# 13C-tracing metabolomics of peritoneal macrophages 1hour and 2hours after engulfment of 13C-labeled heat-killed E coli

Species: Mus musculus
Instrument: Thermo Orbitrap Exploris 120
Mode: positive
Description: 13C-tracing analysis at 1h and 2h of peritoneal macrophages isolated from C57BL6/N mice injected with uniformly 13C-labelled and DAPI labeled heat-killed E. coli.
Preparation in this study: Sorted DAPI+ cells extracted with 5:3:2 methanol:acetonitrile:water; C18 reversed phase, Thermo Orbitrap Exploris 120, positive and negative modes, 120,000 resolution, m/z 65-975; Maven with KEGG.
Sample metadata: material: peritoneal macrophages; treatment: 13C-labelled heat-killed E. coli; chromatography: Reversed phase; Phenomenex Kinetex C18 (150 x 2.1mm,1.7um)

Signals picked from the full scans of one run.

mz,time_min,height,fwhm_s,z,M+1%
89.507,1.76,2.6e7,2,-,-
98.512,1.78,5.3e7,4,-,-
89.507,1.78,2.9e7,1,-,-
89.507,1.79,3.1e7,2,-,-
98.512,1.80,5.3e7,2,1,0
89.507,1.80,3.3e7,1,-,-
113.964,1.80,1.3e7,4,-,-
99.512,1.80,2.3e6,14,-,-
77.999,1.80,1.8e6,15,-,-
110.020,1.81,6.2e7,2,1,0
113.964,1.81,1.3e7,2,1,2
99.014,1.81,3.7e6,13,-,-
213.142,1.81,3.0e6,3,1,11
118.528,1.81,1.9e6,7,-,-
89.507,1.82,3.4e7,1,-,-
131.974,1.82,2.2e6,7,-,-
97.515,1.82,3.4e6,10,-,-
159.969,1.82,2.2e6,8,-,-
113.964,1.83,1.4e7,3,1,3
88.509,1.83,2.1e6,11,-,-
89.507,1.83,3.4e7,1,-,-
141.959,1.83,6.8e6,11,1,3
110.020,1.84,7.0e7,2,-,-
89.507,1.84,3.5e7,2,-,-
130.533,1.84,1.5e6,4,-,-
109.023,1.85,4.6e6,6,1,2
110.521,1.85,1.7e6,11,-,-
110.020,1.85,7.3e7,2,-,-
154.990,1.85,1.5e7,11,-,-
182.985,1.85,1.4e7,11,1,6
110.522,1.85,6.3e6,8,-,-
90.009,1.85,2.2e6,12,-,-
118.528,1.85,1.9e6,2,-,-
172.956,1.85,1.4e6,13,-,-
98.512,1.86,5.0e7,2,-,-
89.507,1.86,3.4e7,1,-,-
111.020,1.86,9.3e6,2,-,-
68.993,1.86,1.3e6,2,-,-
287.889,1.86,1.5e6,10,-,-
89.507,1.87,3.3e7,1,-,-
130.533,1.87,1.7e6,4,-,-
113.964,1.87,1.2e7,5,-,-
89.507,1.88,2.9e7,1,-,-
159.969,1.88,1.7e6,4,-,-
98.512,1.89,4.0e7,5,-,-
111.020,1.89,1.0e7,3,-,-
112.018,1.89,3.8e6,9,-,-
109.101,1.89,1.8e6,2,1,8
118.528,1.89,1.5e6,3,-,-
110.020,1.90,6.2e7,1,-,-
89.507,1.90,2.8e7,1,1,0
111.020,1.91,1.0e7,3,-,-
90.009,1.91,1.4e6,3,-,-
110.020,1.93,5.4e7,4,1,0
89.507,1.93,2.1e7,1,-,-
89.507,1.94,1.8e7,1,-,-
274.274,1.95,3.3e6,2,1,17
343.296,1.98,1.7e6,2,1,20
112.018,1.98,2.5e6,1,-,-
295.227,2.00,1.6e6,2,1,18
111.020,2.00,4.9e6,4,-,-
331.248,2.00,3.8e6,2,1,19
353.230,2.00,3.5e6,2,1,21
405.285,2.01,1.4e6,2,1,21
427.267,2.01,7.7e6,2,1,23
89.507,2.03,5.9e6,2,-,-
89.507,2.04,3.9e6,1,-,-
110.020,2.06,9.8e6,2,-,-
98.512,2.06,4.1e6,5,-,-
409.162,2.06,1.4e6,2,1,23
163.112,2.06,1.4e6,2,1,11
89.507,2.06,3.2e6,2,-,-
279.093,2.06,1.4e6,2,1,19
353.230,2.07,9.6e6,2,1,20
331.248,2.07,4.0e6,2,1,19
295.227,2.07,1.5e6,2,1,19
158.154,2.10,1.2e7,2,1,10
415.212,2.12,4.5e7,3,1,26
432.238,2.12,4.0e7,2,1,27
437.193,2.12,3.3e7,3,1,26
851.398,2.12,7.5e6,2,1,53
460.270,2.12,7.4e6,3,1,25
846.443,2.12,6.5e6,1,1,53
453.168,2.12,2.8e6,3,1,28
483.249,2.12,2.6e6,3,1,30
85.076,2.12,1.5e6,1,-,-
461.327,2.14,1.6e6,2,2,50
439.314,2.15,1.5e6,2,2,52
179.107,2.15,1.6e6,2,1,11
728.516,2.16,1.5e6,2,1,41
684.490,2.17,1.8e6,2,1,37
400.342,2.17,4.2e6,2,1,25
640.463,2.17,2.2e6,2,1,35
596.437,2.18,2.1e6,2,1,35
552.411,2.18,2.0e6,2,1,28
85.076,2.18,1.6e6,6,-,-
508.385,2.19,1.7e6,2,1,31
464.358,2.19,1.4e6,2,1,26
195.102,2.21,7.1e6,1,1,11
167.070,2.21,1.7e6,2,1,7
89.507,2.25,1.5e6,15,-,-
110.020,2.25,4.8e6,4,-,-
734.570,2.25,3.9e6,46,1,44
786.601,2.25,2.2e6,53,-,-
760.586,2.26,4.3e6,47,-,-
85.076,2.27,2.1e6,2,1,3
83.061,2.27,1.6e6,2,1,2
326.378,2.28,1.9e7,2,1,24
124.087,2.28,1.5e6,2,1,6
110.020,2.29,4.5e6,2,-,-
761.589,2.29,2.0e6,47,-,-
110.020,2.31,3.8e6,2,-,-
399.251,2.34,2.4e6,2,1,18
306.264,2.34,1.6e6,2,1,19
85.076,2.43,1.4e6,2,-,-
69.045,2.44,1.7e6,19,1,2
610.185,2.52,1.5e6,12,1,51
85.076,2.55,1.5e6,2,-,-
110.020,2.55,1.4e6,2,-,-
144.982,2.56,2.1e6,15,-,-
553.390,2.60,1.4e6,5,1,35
548.301,2.62,2.7e6,2,1,36
85.076,2.62,1.8e6,1,-,-
531.274,2.62,1.6e6,2,1,35
130.159,2.62,1.8e6,37,-,-
110.020,2.65,1.8e6,6,-,-
496.340,2.68,1.9e6,7,1,26
69.045,2.70,1.8e6,17,-,-
102.128,2.70,1.4e6,17,-,-
110.020,2.71,2.4e6,2,-,-
85.076,2.71,1.9e6,2,-,-
69.045,2.80,1.8e6,11,-,-
110.020,2.81,3.1e6,3,-,-
111.020,2.81,1.9e6,17,-,-
256.264,2.82,2.2e6,2,1,16
85.076,2.83,1.8e6,2,1,3
282.279,2.86,3.5e6,2,1,19
111.020,2.86,1.8e6,6,-,-
110.020,2.87,2.5e6,1,-,-
85.076,2.88,1.4e6,2,-,-
102.128,2.89,1.4e6,6,-,-
85.076,2.91,1.3e6,1,-,-
85.076,2.93,2.1e6,1,-,-
69.045,2.97,1.5e6,4,-,-
111.020,2.98,1.5e6,3,-,-
85.076,2.99,1.9e6,1,-,-
124.087,2.99,1.4e6,1,-,-
782.568,3.05,2.1e6,4,1,45
756.552,3.05,1.8e6,4,1,42
102.128,3.13,1.3e6,15,-,-
85.076,3.21,1.5e6,1,-,-
226.951,3.21,1.3e6,48,-,-
69.045,3.22,2.0e6,11,-,-
409.183,3.22,1.7e6,2,1,16
226.951,3.27,1.5e6,3,-,-
124.087,3.29,1.6e6,5,-,-
85.076,3.34,1.8e6,3,-,-
226.951,3.34,1.6e6,4,-,-
69.045,3.36,2.4e6,3,-,-
226.951,3.37,1.8e6,2,-,-
85.076,3.38,3.2e6,1,1,2
124.087,3.38,2.5e6,2,1,5
81.045,3.38,2.3e6,28,-,-
83.061,3.38,2.1e6,2,1,2
99.055,3.38,1.3e6,1,-,-
536.166,3.38,9.6e6,6,1,48
102.128,3.38,1.6e6,21,-,-
610.185,3.41,2.1e6,9,1,52
226.951,3.41,1.8e6,3,-,-
85.076,3.45,1.9e6,3,-,-
85.076,3.61,2.3e6,2,-,-
81.045,3.61,2.1e6,20,-,-
124.087,3.61,1.8e6,2,1,7
102.128,3.61,1.5e6,7,-,-
85.076,3.65,2.2e6,2,-,-
102.128,3.65,1.6e6,2,-,-
69.045,3.67,2.7e6,2,-,-
130.159,3.68,2.9e6,51,-,-
393.298,3.69,1.6e7,2,1,24
371.316,3.69,2.2e6,2,1,21
85.076,3.70,2.4e6,3,-,-
90.977,3.70,1.7e6,1,-,-
83.061,3.70,1.4e6,2,-,-
124.087,3.70,1.3e6,3,-,-
294.939,3.71,1.6e6,3,1,3
158.964,3.71,2.1e6,4,-,-
130.159,3.72,8.9e6,2,1,9
226.951,3.72,6.5e6,4,1,3
69.045,3.72,4.9e6,3,1,2
88.112,3.72,3.3e6,2,1,4
216.923,3.72,2.6e6,3,1,2
90.977,3.72,2.3e6,1,-,-
74.096,3.72,2.0e6,3,-,-
362.926,3.72,1.5e6,3,1,7
122.097,3.72,1.4e6,5,1,9
430.914,3.72,1.3e6,3,-,-
144.982,3.72,8.0e6,2,1,4
102.128,3.72,6.2e6,3,1,6
153.139,3.72,3.7e6,4,1,10
150.128,3.72,2.9e6,8,1,10
